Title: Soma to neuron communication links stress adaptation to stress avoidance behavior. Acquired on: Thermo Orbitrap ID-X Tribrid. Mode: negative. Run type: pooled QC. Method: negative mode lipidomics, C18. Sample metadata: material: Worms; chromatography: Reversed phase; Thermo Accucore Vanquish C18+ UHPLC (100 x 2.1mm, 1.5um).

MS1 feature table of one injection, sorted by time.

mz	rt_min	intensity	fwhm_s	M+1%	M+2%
1462.085	14.62	2.6e5	6	84	36
842.627	14.62	1.2e5	8	-	-
947.667	14.62	8.5e4	6	61	-
868.567	14.62	8.3e4	6	-	-
561.292	14.62	6.8e4	123	-	-
505.229	14.62	6.3e4	125	-	-
257.240	14.62	5.2e4	78	-	-
603.302	14.62	4.5e4	21	-	-
820.606	14.64	3.9e5	9	51	-
884.637	14.64	1.1e5	11	49	-
355.139	14.64	8.8e4	70	-	-
353.160	14.64	6.2e4	90	-	-
388.205	14.64	5.5e4	160	-	-
830.627	14.67	1.2e5	8	-	-
772.585	14.67	1.1e5	9	-	-
816.575	14.67	8.8e4	9	-	-
443.301	14.67	5.9e4	210	-	-
270.252	14.67	5.0e4	79	-	-
339.217	14.67	4.7e4	11	-	-
323.150	14.67	4.7e4	20	-	-
485.275	14.69	5.4e4	27	-	-
281.176	14.69	5.2e4	35	-	-
469.244	14.69	4.9e4	26	-	-
832.549	14.72	8.5e4	8	54	-
427.342	14.72	5.3e4	41	-	-
785.588	14.72	5.2e4	11	-	-
389.145	14.72	4.4e4	32	-	-
543.317	14.72	4.3e4	15	-	-
780.554	14.74	2.8e5	14	57	-
844.606	14.74	1.9e5	11	53	-
731.570	14.74	1.8e5	8	-	-
637.504	14.74	1.5e5	14	40	-
501.270	14.74	9.7e4	117	-	-
862.600	14.74	6.1e4	12	-	-
485.312	14.74	5.0e4	12	-	-
397.259	14.74	5.0e4	47	-	-
545.333	14.74	4.4e4	47	-	-
559.349	14.77	5.0e4	14	-	-
457.316	14.77	4.5e4	21	-	-
253.144	14.79	1.7e5	670	-	-
